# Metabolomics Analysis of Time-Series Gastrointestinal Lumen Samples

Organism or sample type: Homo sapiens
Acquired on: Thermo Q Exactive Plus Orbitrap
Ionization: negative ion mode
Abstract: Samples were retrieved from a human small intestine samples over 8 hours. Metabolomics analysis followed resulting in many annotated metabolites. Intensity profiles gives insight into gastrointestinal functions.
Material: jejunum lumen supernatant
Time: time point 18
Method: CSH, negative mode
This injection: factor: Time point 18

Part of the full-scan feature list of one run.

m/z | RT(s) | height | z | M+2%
141.0515 | 330 | 9.6e4 | - | -
314.9267 | 330 | 2.4e5 | - | -
114.9346 | 330 | 1.1e5 | - | -
1173.7577 | 331 | 2.4e5 | 1 | -
418.9115 | 331 | 1.5e5 | - | -
138.0181 | 331 | 6.9e4 | - | -
381.3725 | 331 | 2.6e5 | - | -
393.2942 | 331 | 2.0e5 | - | -
127.3437 | 331 | 1.6e5 | - | -
126.0908 | 331 | 6.4e4 | - | -
118.3521 | 332 | 5.0e5 | - | -
516.4037 | 332 | 4.0e5 | - | -
118.6002 | 332 | 3.3e5 | - | -
1211.7496 | 332 | 2.4e5 | 1 | -
118.6028 | 332 | 1.7e5 | - | -
129.8511 | 332 | 7.9e4 | - | -
465.3251 | 332 | 7.8e4 | - | -
212.0548 | 333 | 3.2e5 | - | -
226.0896 | 333 | 1.6e5 | - | -
116.0238 | 333 | 8.9e4 | - | -
379.2666 | 333 | 6.8e4 | - | -
492.3605 | 334 | 4.4e5 | 1 | -
220.0190 | 334 | 1.7e5 | - | -
470.2667 | 334 | 7.8e4 | - | -
403.3052 | 334 | 7.7e4 | - | -
166.0314 | 334 | 2.9e5 | - | -
155.9454 | 334 | 2.3e5 | - | -
394.2615 | 334 | 1.8e5 | - | -
434.3370 | 334 | 1.4e5 | - | -
204.6476 | 334 | 6.3e4 | - | -
464.3288 | 335 | 3.9e5 | - | -
393.2829 | 335 | 3.0e5 | - | -
232.9781 | 335 | 2.9e5 | - | -
982.5953 | 335 | 1.6e5 | - | -
409.2433 | 335 | 1.4e5 | - | -
577.4125 | 335 | 1.4e5 | - | -
215.0808 | 335 | 1.2e5 | - | -
900.5929 | 335 | 6.2e5 | 1 | 20
344.1343 | 335 | 2.7e5 | - | -
230.0478 | 335 | 2.4e5 | - | -
157.0855 | 335 | 1.5e5 | - | -
282.2508 | 335 | 1.5e5 | - | -
332.2693 | 335 | 1.4e5 | - | -
186.1123 | 335 | 7.5e4 | - | -
407.2821 | 335 | 6.7e4 | - | -
293.1747 | 335 | 6.9e5 | 1 | -
358.1499 | 335 | 6.2e5 | 1 | -
449.3107 | 335 | 4.7e5 | 1 | -
378.2748 | 335 | 4.3e5 | - | -
173.9560 | 335 | 3.2e5 | - | -
419.3183 | 335 | 2.6e5 | - | -
137.0258 | 335 | 2.3e5 | - | -
445.3523 | 335 | 2.3e5 | - | -
439.2820 | 335 | 2.2e5 | - | -
469.2642 | 336 | 3.5e5 | - | -
316.1029 | 336 | 2.3e5 | - | -
163.1113 | 336 | 2.2e5 | - | -
886.5766 | 336 | 2.0e5 | 1 | -
287.9933 | 336 | 1.6e5 | - | -
405.2665 | 336 | 1.2e5 | - | -
819.6357 | 336 | 8.1e4 | - | -
801.5755 | 336 | 6.5e4 | - | -
298.1290 | 336 | 2.3e5 | - | -
794.5460 | 336 | 1.3e5 | - | -
968.5807 | 336 | 1.3e5 | - | -
262.0200 | 337 | 2.7e5 | - | -
156.9418 | 337 | 2.3e5 | - | -
212.0481 | 337 | 2.1e5 | - | -
213.0189 | 337 | 1.5e5 | - | -
218.9623 | 337 | 1.1e5 | - | -
409.2899 | 337 | 1.0e5 | - | -
264.0155 | 338 | 9.5e4 | - | -
148.1116 | 338 | 1.9e5 | - | -
176.9479 | 339 | 3.1e5 | - | -
211.2264 | 339 | 2.9e5 | - | -
276.9905 | 339 | 1.1e5 | - | -
868.6046 | 339 | 4.4e5 | 1 | -
447.2168 | 339 | 2.1e5 | - | -
297.9965 | 339 | 1.9e5 | - | -
777.5634 | 339 | 1.4e5 | - | -
196.0237 | 339 | 1.2e5 | - | -
142.0394 | 339 | 1.0e5 | - | -
445.2200 | 340 | 3.5e5 | - | -
596.5245 | 340 | 2.7e5 | - | -
254.9599 | 340 | 2.0e5 | - | -
213.1355 | 340 | 1.6e5 | - | -
137.0260 | 340 | 1.8e5 | - | -
115.9191 | 340 | 1.3e5 | - | -
287.9103 | 340 | 9.2e4 | - | -
175.9516 | 340 | 6.8e4 | - | -
201.0241 | 340 | 6.3e4 | - | -
325.1832 | 341 | 2.1e5 | - | -
599.4986 | 341 | 1.7e5 | - | -
370.2425 | 341 | 1.6e5 | - | -
597.5280 | 341 | 1.4e5 | - | -
446.2224 | 341 | 1.3e5 | - | -
582.5086 | 341 | 1.1e5 | - | -
334.1054 | 341 | 1.1e5 | - | -
286.9108 | 341 | 4.1e5 | - | -
209.0033 | 342 | 1.4e5 | - | -
156.9795 | 343 | 6.3e4 | - | -
284.9893 | 343 | 1.2e5 | - | -
135.0343 | 343 | 2.1e5 | - | -
830.5895 | 343 | 1.1e5 | - | -
172.9521 | 343 | 6.7e4 | - | -
213.0217 | 344 | 1.4e5 | - | -
121.0279 | 344 | 1.2e5 | - | -
292.9450 | 345 | 1.3e5 | - | -
268.9003 | 345 | 1.2e5 | - | -
209.9333 | 345 | 1.1e5 | - | -
391.3023 | 345 | 7.1e4 | - | -
215.0810 | 345 | 9.2e4 | - | -
143.0196 | 345 | 1.1e5 | - | -
288.9077 | 346 | 2.8e5 | - | -
212.0993 | 346 | 2.1e5 | - | -
137.0259 | 346 | 1.3e5 | - | -
926.6087 | 346 | 1.0e5 | - | -
213.1326 | 347 | 1.5e5 | - | -
269.2477 | 348 | 1.3e5 | - | -
212.1244 | 348 | 1.7e5 | - | -
118.9679 | 348 | 9.9e4 | - | -
146.9643 | 349 | 1.1e5 | - | -
496.8886 | 349 | 1.1e5 | - | -
404.8960 | 349 | 1.3e5 | - | -
374.8934 | 349 | 1.2e5 | - | -
626.3359 | 349 | 9.9e4 | - | -
486.8986 | 349 | 6.3e4 | - | -
240.9444 | 349 | 9.6e4 | - | -
212.0481 | 351 | 1.7e5 | - | -
370.8672 | 351 | 1.1e5 | - | -
906.6329 | 352 | 2.0e5 | 1 | -
496.8886 | 352 | 1.1e5 | - | -
300.9111 | 352 | 1.1e5 | - | -
621.4710 | 352 | 1.5e5 | - | -
358.9449 | 352 | 1.3e5 | - | -
215.0811 | 352 | 1.0e5 | - | -
212.0515 | 353 | 2.2e5 | - | -
214.0646 | 353 | 1.4e5 | - | -
426.9319 | 353 | 1.1e5 | - | -
116.9269 | 353 | 1.1e5 | - | -
310.9011 | 353 | 2.0e5 | - | -
215.0807 | 353 | 9.3e4 | - | -
116.9708 | 354 | 1.9e5 | - | -
387.0250 | 354 | 1.5e5 | - | -
138.0181 | 354 | 6.9e4 | - | -
395.3878 | 354 | 4.0e5 | 1 | -
135.0343 | 354 | 2.4e5 | - | -
292.8904 | 355 | 2.4e5 | - | -
574.4956 | 355 | 1.1e5 | - | -
571.4958 | 355 | 2.9e5 | - | -
870.6203 | 355 | 2.6e5 | 1 | -
733.5389 | 355 | 2.0e5 | 1 | -
757.5831 | 355 | 1.9e5 | - | -
572.4986 | 355 | 1.8e5 | - | -
409.2435 | 355 | 1.5e5 | - | -
595.5401 | 355 | 1.5e5 | - | -
832.6051 | 355 | 1.3e5 | - | -
212.0450 | 355 | 1.3e5 | - | -
359.1519 | 355 | 9.9e4 | - | -
218.0052 | 355 | 1.6e5 | - | -
212.9264 | 356 | 3.4e5 | - | -
211.2256 | 356 | 2.8e5 | - | -
382.9140 | 356 | 1.1e5 | - | -
121.0279 | 357 | 1.2e5 | - | -
119.0235 | 358 | 9.9e4 | - | -
214.0645 | 358 | 1.4e5 | - | -
140.9842 | 358 | 9.9e4 | - | -
242.9845 | 358 | 7.8e4 | - | -
137.0259 | 359 | 1.5e5 | - | -
114.9347 | 359 | 1.1e5 | - | -
344.9290 | 359 | 1.4e5 | - | -
269.0874 | 359 | 1.0e5 | - | -
449.3108 | 360 | 3.9e5 | - | -
284.2666 | 360 | 1.9e5 | - | -
213.1354 | 360 | 1.6e5 | - | -
404.8956 | 360 | 1.3e5 | - | -
605.4771 | 360 | 1.2e5 | - | -
414.8856 | 360 | 1.1e5 | - | -
710.5017 | 360 | 3.3e5 | 1 | -
624.5184 | 360 | 2.0e5 | - | -
483.3262 | 360 | 1.7e5 | - | -
359.1522 | 360 | 1.5e5 | - | -
615.5206 | 361 | 2.4e5 | - | -
230.0478 | 361 | 1.9e5 | - | -
316.1028 | 361 | 1.9e5 | - | -
197.0473 | 361 | 1.9e5 | - | -
396.9293 | 361 | 1.7e5 | - | -
500.9144 | 361 | 6.2e4 | - | -
464.3287 | 362 | 3.7e5 | - | -
212.0532 | 362 | 3.4e5 | - | -
593.5245 | 362 | 3.0e5 | 1 | -
393.2830 | 362 | 2.7e5 | - | -
135.0343 | 362 | 2.4e5 | - | -
152.6348 | 362 | 2.0e5 | - | -
209.0032 | 362 | 1.5e5 | - | -
146.6238 | 362 | 1.5e5 | - | -
152.6385 | 362 | 1.2e5 | - | -
152.8860 | 362 | 6.4e4 | - | -
433.3337 | 362 | 4.3e5 | 1 | -
419.3184 | 362 | 2.3e5 | - | -
344.1342 | 362 | 1.8e5 | - | -
634.5509 | 362 | 1.8e5 | - | -
256.0818 | 362 | 1.6e5 | - | -
450.3130 | 362 | 1.5e5 | - | -
276.9418 | 362 | 1.4e5 | - | -
215.0810 | 362 | 1.1e5 | - | -
577.4122 | 362 | 1.6e5 | - | -
227.2005 | 362 | 1.3e5 | - | -
486.8982 | 362 | 1.2e5 | - | -
383.1733 | 362 | 6.3e4 | - | -
298.1288 | 363 | 2.3e5 | - | -
440.9474 | 363 | 1.0e5 | - | -
215.0669 | 363 | 6.7e4 | - | -
287.9932 | 363 | 1.0e5 | - | -
212.0550 | 364 | 4.9e5 | - | -
214.0648 | 364 | 1.7e5 | - | -
465.4657 | 364 | 1.3e5 | - | -
508.3480 | 364 | 1.3e5 | - | -
129.0540 | 364 | 6.5e4 | - | -
135.0343 | 364 | 2.2e5 | - | -
213.0197 | 364 | 1.6e5 | - | -
418.9115 | 365 | 1.2e5 | - | -
212.0478 | 366 | 1.7e5 | - | -
370.8674 | 366 | 1.0e5 | - | -
213.0150 | 366 | 8.9e4 | - | -
501.4300 | 366 | 2.2e5 | - | -
334.1056 | 366 | 9.7e4 | - | -
393.2944 | 367 | 1.6e5 | - | -
358.9939 | 367 | 2.1e5 | - | -
336.9089 | 367 | 1.4e5 | - | -
212.0993 | 367 | 9.9e4 | - | -
215.0811 | 367 | 9.3e4 | - | -
215.0805 | 368 | 9.4e4 | - | -
233.9230 | 368 | 1.8e5 | - | -
146.9643 | 368 | 1.1e5 | - | -
282.2509 | 368 | 1.6e5 | - | -
330.9988 | 369 | 1.1e5 | - | -
820.6051 | 370 | 1.3e5 | - | -
336.9629 | 371 | 1.2e5 | - | -
218.9623 | 371 | 9.3e4 | - | -
215.0669 | 371 | 7.1e4 | - | -
501.4296 | 373 | 1.4e5 | - | -
486.8985 | 373 | 9.2e4 | - | -
322.9472 | 373 | 9.8e4 | - | -
211.2260 | 373 | 1.8e5 | - | -
264.0155 | 373 | 1.0e5 | - | -
242.9844 | 374 | 1.0e5 | - | -
846.6209 | 374 | 3.4e5 | 1 | -
155.9454 | 374 | 1.6e5 | - | -
135.0343 | 375 | 2.5e5 | - | -
148.1115 | 375 | 1.7e5 | - | -
286.1104 | 375 | 9.2e4 | - | -
470.2669 | 375 | 6.7e4 | - | -
447.2170 | 375 | 1.6e5 | - | -
268.9003 | 375 | 1.0e5 | - | -
446.2224 | 375 | 9.7e4 | - | -
298.1290 | 376 | 1.6e5 | - | -
142.0394 | 376 | 6.3e4 | - | -
210.9304 | 377 | 4.0e5 | - | -
445.3524 | 377 | 1.0e5 | - | -
294.1785 | 377 | 6.4e4 | - | -
288.9077 | 377 | 2.3e5 | - | -
449.3110 | 377 | 2.1e5 | 1 | -
419.3185 | 377 | 1.8e5 | 1 | -
137.0259 | 377 | 1.8e5 | - | -
482.3316 | 377 | 1.8e5 | - | -
492.3602 | 377 | 1.8e5 | - | -
786.5250 | 377 | 1.7e5 | - | -
287.9932 | 377 | 1.1e5 | - | -
256.0818 | 377 | 1.1e5 | - | -
139.0054 | 377 | 4.2e5 | - | -
297.9965 | 377 | 1.7e5 | - | -
208.9335 | 378 | 6.3e5 | - | -
800.5405 | 378 | 6.0e5 | 1 | -
445.2200 | 378 | 3.4e5 | - | -
262.0200 | 378 | 2.3e5 | - | -
394.2614 | 378 | 2.3e5 | - | -
232.9780 | 378 | 2.0e5 | - | -
220.0190 | 378 | 1.5e5 | - | -
116.9269 | 378 | 1.4e5 | - | -
577.4129 | 378 | 1.3e5 | - | -
201.0242 | 378 | 1.1e5 | - | -
391.3024 | 378 | 6.6e4 | - | -
176.9479 | 378 | 2.7e5 | - | -
156.9419 | 378 | 2.0e5 | - | -
344.1344 | 378 | 1.7e5 | - | -
508.3477 | 378 | 1.4e5 | - | -
868.5285 | 378 | 1.2e5 | - | -
212.0549 | 379 | 4.2e5 | - | -
311.1676 | 379 | 2.6e5 | - | -
234.9197 | 379 | 2.5e5 | - | -
370.2425 | 379 | 1.4e5 | - | -
199.1692 | 379 | 1.4e5 | - | -
297.1518 | 379 | 1.2e5 | - | -
143.0697 | 379 | 6.3e4 | - | -
325.1832 | 379 | 2.1e5 | - | -
882.5437 | 379 | 1.6e5 | 1 | -
214.0647 | 379 | 1.5e5 | - | -
334.1056 | 379 | 1.2e5 | - | -
619.4599 | 379 | 1.1e5 | - | -
265.1468 | 379 | 6.3e4 | - | -
483.3264 | 380 | 1.8e5 | - | -
215.0804 | 380 | 9.2e4 | - | -
286.9108 | 380 | 3.7e5 | - | -
393.2941 | 380 | 1.9e5 | - | -
213.1327 | 380 | 1.5e5 | - | -
409.2434 | 380 | 1.1e5 | - | -
439.2822 | 380 | 1.8e5 | - | -
370.8670 | 381 | 1.5e5 | - | -
292.8904 | 381 | 2.3e5 | - | -
212.0480 | 381 | 2.1e5 | - | -
642.5319 | 381 | 1.5e5 | - | -
547.5469 | 382 | 7.1e5 | - | -
175.9517 | 382 | 1.0e5 | - | -
115.9191 | 382 | 1.0e5 | - | -
545.5377 | 383 | 2.8e5 | - | -
628.5473 | 383 | 1.4e5 | - | -
548.5504 | 383 | 1.4e5 | - | -
600.5117 | 383 | 1.1e5 | - | -
284.2666 | 383 | 1.6e5 | - | -
418.9120 | 383 | 1.4e5 | - | -
135.0343 | 384 | 2.6e5 | - | -
211.0660 | 384 | 8.8e4 | - | -
264.0157 | 385 | 9.6e4 | - | -
140.9846 | 385 | 9.4e4 | - | -
137.0258 | 385 | 9.9e4 | - | -
213.1319 | 386 | 1.3e5 | - | -
213.0202 | 386 | 1.5e5 | - | -
345.0146 | 387 | 8.0e4 | - | -
310.9012 | 387 | 2.1e5 | - | -
382.9139 | 387 | 1.1e5 | - | -
336.9629 | 388 | 1.2e5 | - | -
213.1353 | 388 | 1.5e5 | - | -
334.1057 | 388 | 9.2e4 | - | -
387.0248 | 389 | 1.5e5 | - | -
215.0810 | 389 | 1.2e5 | - | -
135.0343 | 390 | 2.4e5 | - | -
213.1325 | 390 | 1.3e5 | - | -
116.0238 | 390 | 1.1e5 | - | -
292.9449 | 390 | 9.7e4 | - | -
264.0157 | 390 | 9.4e4 | - | -
137.0259 | 390 | 1.2e5 | - | -
199.1692 | 390 | 1.1e5 | - | -
142.0394 | 391 | 1.0e5 | - | -
138.0180 | 392 | 1.0e5 | - | -
212.1026 | 393 | 1.4e5 | - | -
146.9643 | 393 | 1.1e5 | - | -
135.0343 | 394 | 2.3e5 | - | -
215.0814 | 394 | 1.1e5 | - | -
218.0052 | 394 | 1.8e5 | - | -
276.9419 | 395 | 1.0e5 | - | -
211.2261 | 395 | 2.7e5 | - | -
212.1093 | 396 | 9.1e4 | - | -
599.5272 | 396 | 3.0e5 | - | -
601.5248 | 396 | 1.3e5 | - | -
565.4376 | 396 | 1.1e5 | - | -
218.9623 | 396 | 9.7e4 | - | -
139.0054 | 396 | 3.8e5 | - | -
623.5718 | 396 | 2.0e5 | 1 | -
626.5459 | 396 | 9.5e4 | - | -
212.0482 | 397 | 1.5e5 | - | -
137.0259 | 398 | 1.2e5 | - | -
141.0455 | 398 | 9.6e4 | - | -
114.9347 | 398 | 9.9e4 | - | -
434.3372 | 398 | 1.0e5 | - | -
156.9958 | 399 | 1.0e5 | - | -
215.0809 | 399 | 9.6e4 | - | -
220.0189 | 400 | 1.6e5 | - | -
214.0648 | 400 | 1.4e5 | - | -
705.5308 | 400 | 9.3e4 | - | -
212.0450 | 400 | 8.8e4 | - | -
391.3021 | 400 | 6.7e4 | - | -
276.9907 | 400 | 1.3e5 | - | -
729.5771 | 400 | 1.2e5 | - | -
344.9780 | 400 | 1.0e5 | - | -
455.0126 | 400 | 9.4e4 | - | -
213.1332 | 401 | 1.7e5 | - | -
404.8957 | 401 | 1.2e5 | - | -
140.9997 | 401 | 7.1e5 | - | -
370.8672 | 401 | 1.1e5 | - | -
138.0181 | 401 | 6.4e4 | - | -
211.2257 | 402 | 2.1e5 | - | -
213.0189 | 402 | 1.4e5 | - | -
423.4197 | 402 | 1.1e5 | - | -
212.9266 | 402 | 2.5e5 | - | -
300.9113 | 402 | 9.7e4 | - | -
118.9679 | 402 | 1.3e5 | - | -
508.3476 | 402 | 1.2e5 | - | -
215.0811 | 402 | 9.8e4 | - | -
212.0480 | 403 | 2.9e5 | - | -
196.0238 | 403 | 1.1e5 | - | -
242.9844 | 403 | 1.1e5 | - | -
140.9846 | 403 | 1.1e5 | - | -
269.0876 | 403 | 1.0e5 | - | -
175.9515 | 403 | 6.3e4 | - | -
135.0343 | 404 | 2.3e5 | - | -
611.5027 | 404 | 1.5e5 | - | -
235.9722 | 404 | 9.7e4 | - | -
279.2317 | 405 | 1.1e5 | - | -
214.0649 | 406 | 1.5e5 | - | -
